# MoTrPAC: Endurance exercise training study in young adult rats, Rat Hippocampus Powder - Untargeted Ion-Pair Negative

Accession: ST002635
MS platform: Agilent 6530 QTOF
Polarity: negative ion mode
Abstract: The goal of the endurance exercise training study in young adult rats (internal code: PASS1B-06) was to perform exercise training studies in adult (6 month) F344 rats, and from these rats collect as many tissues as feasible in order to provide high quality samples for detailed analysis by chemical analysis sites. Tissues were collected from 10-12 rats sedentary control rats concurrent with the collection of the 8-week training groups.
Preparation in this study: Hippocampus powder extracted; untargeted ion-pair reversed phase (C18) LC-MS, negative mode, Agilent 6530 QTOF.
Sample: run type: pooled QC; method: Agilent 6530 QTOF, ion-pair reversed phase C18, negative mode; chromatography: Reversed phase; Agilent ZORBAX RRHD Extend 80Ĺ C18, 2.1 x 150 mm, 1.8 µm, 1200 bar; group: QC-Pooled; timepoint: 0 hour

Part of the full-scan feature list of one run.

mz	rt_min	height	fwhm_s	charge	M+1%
369.000	9.94	3.1e3	5	-	-
1158.006	9.94	2.9e3	6	1	41
794.021	9.94	2.3e3	7	-	-
1021.081	9.94	1.8e3	7	-	-
867.069	9.94	1.8e3	7	-	-
730.976	9.94	1.7e3	7	-	-
1108.100	9.94	1.4e3	6	-	-
907.955	9.94	1.3e3	6	1	63
1038.174	9.94	1.1e3	10	-	-
1155.998	9.94	9.8e2	6	-	-
1088.003	9.96	3.9e3	5	1	22
809.983	9.96	3.4e3	10	1	25
1054.979	9.96	1.6e3	5	-	-
803.970	9.96	1.5e3	9	-	-
699.024	9.96	1.3e3	5	-	-
803.019	9.96	1.3e3	11	-	-
697.182	9.96	1.3e3	6	-	-
891.012	9.96	9.9e2	9	1	58
795.050	9.96	9.2e2	8	-	-
440.042	9.96	9.2e2	9	-	-
1175.036	9.98	4.3e3	6	1	33
1142.012	9.98	3.6e3	5	1	45
1109.985	9.98	2.8e3	6	-	-
818.011	9.98	2.7e3	6	1	25
967.083	9.98	2.4e3	11	1	42
782.034	9.98	2.1e3	6	-	-
1164.004	9.98	1.6e3	6	1	61
723.011	9.98	1.6e3	6	-	-
670.960	9.98	1.4e3	11	-	-
890.052	9.98	1.3e3	8	-	-
530.007	9.98	1.2e3	13	-	-
1094.024	9.98	1.0e3	7	-	-
1131.972	9.98	1.0e3	7	-	-
980.933	9.98	9.4e2	7	-	-
897.016	9.99	3.6e3	10	-	-
674.989	9.99	2.9e3	5	-	-
1197.021	9.99	2.3e3	6	1	54
707.015	9.99	2.0e3	4	-	-
1102.022	9.99	1.4e3	5	1	73
1156.024	9.99	1.2e3	4	-	-
978.932	9.99	1.1e3	5	-	-
1069.996	9.99	1.1e3	5	-	-
802.016	10.01	3.3e3	7	-	-
353.005	10.01	2.5e3	6	-	-
769.989	10.01	2.4e3	6	-	-
545.030	10.01	1.1e3	4	-	-
1123.999	10.01	1.0e3	6	-	-
673.967	10.01	1.0e3	8	-	-
662.013	10.03	3.6e3	6	1	29
405.029	10.03	3.5e3	5	-	-
665.068	10.03	1.6e3	10	-	-
1111.024	10.03	1.5e3	5	-	-
898.017	10.04	1.3e3	9	-	-
985.095	10.04	1.1e3	10	1	49
989.066	10.06	1.7e3	9	1	49
532.982	10.06	1.1e3	14	-	-
1031.139	10.06	1.1e3	8	1	59
626.087	10.08	2.1e3	7	-	-
562.038	10.08	1.5e3	11	-	-
620.111	10.08	1.3e3	8	-	-
621.116	10.09	1.3e3	6	-	-
684.142	10.09	1.3e3	5	-	-
627.090	10.11	1.6e3	7	1	41
643.044	10.11	1.2e3	6	-	-
938.195	10.13	2.8e3	6	1	50
1190.532	10.13	1.3e3	6	-	-
657.057	10.13	1.1e3	8	-	-
612.147	10.14	1.5e3	19	-	-
667.209	10.16	9.3e2	4	-	-
776.098	10.18	1.8e3	8	1	30
798.082	10.18	1.7e3	6	-	-
1127.993	10.18	1.4e3	7	-	-
1106.014	10.18	1.1e3	7	-	-
880.052	10.18	1.1e3	6	-	-
746.107	10.18	1.0e3	8	-	-
1138.078	10.18	9.2e2	7	-	-
1062.944	10.19	3.8e3	5	-	-
722.949	10.19	3.7e3	7	1	18
1084.926	10.19	3.1e3	5	-	-
766.107	10.19	1.8e3	7	-	-
744.931	10.19	1.7e3	7	-	-
746.179	10.19	1.5e3	8	-	-
912.197	10.19	1.4e3	6	-	-
360.971	10.19	1.2e3	7	-	-
455.097	10.19	1.0e3	8	-	-
1018.979	10.21	4.1e3	5	1	26
338.989	10.21	3.0e3	8	-	-
404.131	10.21	2.6e3	8	-	-
744.128	10.21	2.2e3	6	-	-
572.203	10.21	1.3e3	7	-	-
1106.909	10.21	1.0e3	6	-	-
845.984	10.22	1.1e3	8	-	-
711.212	10.22	1.1e3	8	-	-
390.115	10.22	1.0e3	8	-	-
635.154	10.22	9.5e2	7	-	-
762.169	10.24	3.6e3	8	1	33
1102.164	10.24	1.6e3	6	1	50
1080.182	10.24	1.5e3	7	1	71
634.147	10.24	1.2e3	7	-	-
1030.159	10.24	9.4e2	5	-	-
611.145	10.26	4.0e3	26	-	-
586.100	10.26	1.3e3	6	-	-
565.145	10.26	1.3e3	6	-	-
711.139	10.26	9.6e2	5	-	-
1124.146	10.26	9.2e2	6	1	63
784.066	10.27	4.2e3	5	-	-
726.172	10.27	3.7e3	7	1	41
806.047	10.27	2.0e3	6	-	-
712.146	10.27	1.2e3	4	-	-
527.970	10.27	1.1e3	10	-	-
828.030	10.27	9.3e2	6	-	-
582.119	10.29	2.8e3	7	-	-
661.074	10.29	2.4e3	5	1	58
784.155	10.29	1.9e3	6	-	-
849.119	10.29	1.8e3	6	-	-
871.100	10.29	1.7e3	6	-	-
798.171	10.29	1.4e3	8	-	-
801.154	10.29	1.3e3	5	-	-
702.161	10.29	1.2e3	9	1	69
61.989	10.31	3.8e3	19	-	-
768.132	10.31	3.3e3	7	1	51
729.171	10.31	1.9e3	7	-	-
768.217	10.31	1.6e3	9	-	-
803.166	10.31	1.4e3	7	-	-
802.162	10.31	1.3e3	8	-	-
889.145	10.31	1.1e3	5	-	-
845.184	10.31	1.1e3	4	-	-
868.165	10.31	1.1e3	4	-	-
824.138	10.31	1.0e3	6	-	-
856.405	10.31	9.1e2	6	-	-
732.165	10.32	4.1e3	9	1	61
507.124	10.32	3.5e3	5	-	-
785.161	10.32	2.4e3	8	1	54
909.378	10.32	2.0e3	7	1	55
718.152	10.32	1.5e3	9	-	-
701.158	10.32	1.1e3	12	-	-
669.152	10.34	3.1e3	7	-	-
698.099	10.34	1.4e3	7	-	-
697.098	10.34	1.0e3	4	-	-
875.145	10.36	3.2e3	7	1	31
748.161	10.36	2.2e3	5	-	-
741.121	10.36	1.7e3	6	1	76
770.138	10.36	1.4e3	9	-	-
719.157	10.36	1.3e3	7	-	-
833.201	10.36	1.2e3	7	-	-
706.155	10.36	1.1e3	7	-	-
814.164	10.36	1.1e3	7	-	-
572.213	10.36	1.0e3	7	-	-
717.146	10.36	9.1e2	6	-	-
723.114	10.37	3.1e3	5	-	-
410.043	10.37	2.2e3	6	-	-
760.106	10.37	2.1e3	7	1	42
811.223	10.37	1.8e3	9	1	47
1072.177	10.37	1.5e3	8	1	53
859.184	10.37	1.4e3	5	-	-
774.075	10.37	1.2e3	4	-	-
1096.211	10.37	1.2e3	4	-	-
548.155	10.37	1.1e3	4	-	-
757.159	10.37	9.4e2	10	1	69
854.041	10.37	9.3e2	9	-	-
593.158	10.39	4.0e3	5	1	40
1021.177	10.39	4.0e3	6	1	46
403.009	10.39	3.4e3	12	-	-
832.060	10.39	3.3e3	7	1	47
347.048	10.39	3.1e3	6	-	-
695.103	10.39	3.0e3	6	1	30
752.095	10.39	2.9e3	6	-	-
643.082	10.39	2.4e3	7	-	-
724.113	10.39	2.4e3	7	1	62
665.063	10.39	2.1e3	7	-	-
637.122	10.39	2.0e3	5	-	-
691.140	10.39	1.8e3	8	-	-
963.196	10.39	1.5e3	5	-	-
1037.176	10.39	1.5e3	7	1	90
1043.160	10.39	1.4e3	6	-	-
985.176	10.39	1.3e3	6	-	-
1174.131	10.39	1.3e3	5	-	-
988.199	10.39	1.3e3	7	-	-
1100.149	10.39	1.2e3	6	1	88
1180.114	10.39	1.1e3	5	-	-
976.218	10.39	1.1e3	6	-	-
688.141	10.39	1.1e3	6	-	-
770.192	10.39	1.0e3	8	-	-
648.128	10.39	1.0e3	7	-	-
289.068	10.41	4.3e3	5	-	-
993.179	10.41	3.4e3	6	1	47
667.106	10.41	3.1e3	5	1	36
96.010	10.41	2.8e3	5	-	-
1078.168	10.41	2.8e3	6	1	42
941.211	10.41	2.8e3	5	1	44
388.061	10.41	2.8e3	5	-	-
730.116	10.41	2.7e3	8	-	-
95.254	10.41	2.7e3	6	-	-
1056.187	10.41	2.6e3	7	1	58
812.151	10.41	2.6e3	9	1	43
95.349	10.41	2.5e3	6	-	-
991.133	10.41	2.4e3	6	-	-
749.115	10.41	2.4e3	4	-	-
1075.186	10.41	2.4e3	6	-	-
626.145	10.41	2.2e3	14	-	-
